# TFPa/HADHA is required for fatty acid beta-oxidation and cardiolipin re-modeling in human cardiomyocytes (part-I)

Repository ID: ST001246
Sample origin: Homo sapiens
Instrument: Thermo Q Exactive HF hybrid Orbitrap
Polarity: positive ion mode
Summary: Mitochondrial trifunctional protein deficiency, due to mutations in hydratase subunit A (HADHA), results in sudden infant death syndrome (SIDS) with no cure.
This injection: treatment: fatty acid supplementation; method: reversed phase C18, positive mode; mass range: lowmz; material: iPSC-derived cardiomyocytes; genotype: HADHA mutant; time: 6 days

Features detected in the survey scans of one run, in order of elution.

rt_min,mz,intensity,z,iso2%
9.76,225.209,5.9e5,-,-
9.76,849.694,4.8e5,1,21
9.76,876.713,4.3e5,-,-
9.76,579.293,3.3e5,-,-
9.76,353.252,2.9e5,-,-
9.76,691.418,2.1e5,1,-
9.77,719.574,2.3e5,-,-
9.77,846.746,1.6e5,-,-
9.79,714.619,2.9e5,1,-
9.79,870.755,1.3e6,1,-
9.79,875.710,8.2e5,-,-
9.79,192.074,1.9e5,-,-
9.80,149.030,2.2e5,-,-
9.80,196.180,2.0e5,-,-
9.81,773.663,3.0e5,1,-
9.81,206.894,1.9e5,-,-
9.81,853.848,1.9e5,-,-
9.81,187.062,9.3e5,-,-
9.81,768.708,6.4e5,1,-
9.81,149.016,2.5e5,-,-
9.82,214.109,2.6e5,-,-
9.82,301.194,1.6e5,-,-
9.83,210.313,1.9e5,-,-
9.84,799.679,1.2e6,1,17
9.84,214.955,2.2e5,-,-
9.84,210.084,2.1e5,-,-
9.85,864.801,3.7e5,1,-
9.85,668.655,3.2e5,-,-
9.85,846.711,1.8e5,1,-
9.85,878.817,2.4e5,-,-
9.86,901.726,1.6e6,1,-
9.86,966.849,3.6e5,1,-
9.86,195.123,2.8e5,-,-
9.86,1018.880,2.4e5,1,-
9.86,669.658,2.3e5,-,-
9.86,432.238,2.3e5,-,-
9.86,196.180,1.8e5,-,-
9.86,214.145,1.7e5,-,-
9.87,992.865,4.2e5,1,37
9.87,943.715,2.6e5,1,-
9.87,955.764,2.4e5,-,-
9.87,980.863,2.3e5,1,-
9.87,978.846,1.6e5,-,-
9.87,950.809,8.9e5,1,21
9.87,130.161,5.8e5,-,-
9.87,601.519,2.9e5,1,-
9.87,823.751,2.2e5,-,-
9.87,976.828,2.1e5,-,-
9.87,603.534,1.6e5,-,-
9.88,1006.880,3.6e5,1,15
9.88,904.833,2.2e5,1,-
9.89,131.156,1.9e5,-,-
9.89,217.968,1.9e5,-,-
9.89,339.236,1.8e5,-,-
9.89,196.159,1.6e5,-,-
9.89,214.080,1.4e6,-,-
9.89,214.071,3.1e5,-,-
9.89,239.225,2.2e5,-,-
9.90,825.694,1.6e6,1,16
9.91,142.996,1.6e5,-,-
9.92,210.084,1.9e5,-,-
9.92,890.817,4.1e5,1,-
9.93,826.820,2.7e5,-,-
9.93,214.953,2.2e5,-,-
9.93,213.231,2.1e5,-,-
9.93,149.016,2.0e5,-,-
9.94,849.766,2.2e5,-,-
9.94,149.030,2.1e5,-,-
9.94,214.109,2.3e5,-,-
9.94,196.180,1.7e5,-,-
9.95,132.138,9.0e5,1,-
9.95,916.833,5.0e5,1,15
9.96,851.710,1.9e6,1,19
9.96,825.817,4.7e5,-,-
9.96,214.033,3.5e5,-,-
9.96,867.684,2.4e5,1,-
9.97,930.849,3.0e5,1,14
9.97,453.430,1.7e5,-,-
9.98,752.713,2.5e5,1,-
9.98,943.851,4.0e5,-,-
9.99,153.139,2.4e5,-,-
9.99,303.147,2.1e5,-,-
9.99,757.668,1.8e5,1,-
9.99,957.867,2.6e5,-,-
10.00,196.159,1.8e5,-,-
10.01,690.619,5.0e5,1,-
10.01,893.699,2.8e5,1,17
10.01,213.191,2.8e5,-,-
10.01,928.829,1.7e5,-,-
10.02,130.161,6.2e5,-,-
10.02,942.849,6.0e5,-,-
10.03,695.574,3.7e5,1,-
10.03,919.715,2.7e5,1,-
10.03,149.016,2.5e5,-,-
10.03,130.154,1.7e5,-,-
10.03,369.352,6.4e5,1,-
10.03,716.634,3.1e5,1,-
10.03,130.153,2.4e5,-,-
10.05,135.084,6.0e5,-,-
10.05,226.217,2.5e5,-,-
10.05,1006.790,2.1e5,-,-
10.06,1000.833,7.0e5,1,34
10.06,1006.879,1.6e5,1,-
10.07,977.829,1.8e5,-,-
10.07,279.145,4.0e5,-,-
10.07,1018.878,2.4e5,1,-
10.07,196.180,1.9e5,-,-
10.08,927.741,1.0e6,-,-
10.08,132.138,9.3e5,-,-
10.08,979.772,7.5e5,1,36
10.08,1005.788,2.7e5,-,-
10.08,808.738,1.7e5,-,-
10.09,974.817,1.5e6,1,-
10.09,953.757,1.2e6,1,-
10.11,214.102,1.0e6,-,-
10.11,820.739,6.2e5,-,-
10.12,211.194,7.8e5,-,-
10.12,682.671,2.8e5,-,-
10.12,1033.897,1.7e5,-,-
10.13,825.694,3.1e5,-,-
10.13,834.755,2.6e5,1,-
10.13,917.835,2.5e5,-,-
10.13,210.084,1.7e5,-,-
10.14,853.848,5.4e5,-,-
10.14,853.717,2.7e5,-,-
10.14,930.847,2.0e5,1,-
10.14,855.859,1.8e5,-,-
10.15,224.201,2.6e5,-,-
10.15,196.180,1.8e5,-,-
10.15,212.074,4.1e5,-,-
10.15,214.109,3.2e5,-,-
10.15,447.347,3.0e5,1,-
10.15,213.229,2.3e5,-,-
10.15,214.147,1.8e5,-,-
10.15,196.159,1.8e5,-,-
10.15,214.112,1.7e5,-,-
10.16,279.141,3.8e5,-,-
10.16,854.852,2.6e5,-,-
10.17,279.152,6.8e5,1,-
10.17,860.770,2.5e5,1,-
10.17,957.867,2.5e5,-,-
10.21,139.123,5.4e5,-,-
10.21,149.016,2.1e5,-,-
10.21,371.315,1.7e5,-,-
10.23,956.861,4.5e5,-,-
10.23,1034.910,4.1e5,1,37
10.23,419.315,2.7e5,-,-
10.23,192.073,2.0e5,-,-
10.23,961.699,2.0e5,-,-
10.23,231.447,1.8e5,-,-
10.24,968.864,1.4e6,1,26
10.24,1008.895,1.2e6,1,22
10.24,982.879,9.3e5,1,23
10.24,231.196,2.9e5,-,-
10.24,966.845,2.8e5,1,-
10.24,368.270,2.7e5,-,-
10.24,224.692,2.2e5,-,-
10.24,987.714,2.0e5,1,41
10.24,1006.879,2.0e5,1,-
10.24,231.203,1.7e5,-,-
10.24,994.880,1.8e6,1,27
10.24,369.351,1.0e6,1,-
10.24,1020.895,6.5e5,1,37
10.24,945.730,5.4e5,1,34
10.24,980.863,4.6e5,1,-
10.24,919.714,4.2e5,1,19
10.24,971.744,2.7e5,1,-
10.24,902.800,2.6e5,-,-
10.24,940.829,2.4e5,1,-
10.26,158.154,2.2e5,-,-
10.27,802.698,4.0e5,-,-
10.27,866.817,3.8e5,1,-
10.28,666.618,5.9e5,1,-
10.28,135.084,5.1e5,-,-
10.28,210.084,2.7e5,-,-
10.28,880.829,2.5e5,1,-
10.29,214.101,1.1e6,-,-
10.29,200.192,1.7e5,-,-
10.29,892.832,1.6e6,1,22
10.29,381.283,9.5e5,-,-
10.29,801.694,7.8e5,-,-
10.29,279.177,3.9e5,-,-
10.29,214.033,1.9e5,-,-
10.29,523.473,1.6e5,-,-
10.30,906.847,9.5e5,1,21
10.30,879.818,2.2e5,-,-
10.30,864.799,1.8e5,-,-
10.30,205.685,1.6e5,-,-
10.31,843.684,3.0e5,1,-
10.31,982.791,3.0e5,-,-
10.32,214.030,1.9e5,-,-
10.33,869.699,6.3e5,1,-
10.33,890.816,3.1e5,-,-
10.33,911.684,2.8e5,1,58
10.33,697.690,2.4e5,-,-
10.33,190.050,1.6e5,-,-
10.33,132.166,1.6e5,-,-
10.33,933.866,1.4e6,-,-
10.33,891.820,2.9e5,-,-
10.33,921.857,2.2e5,-,-
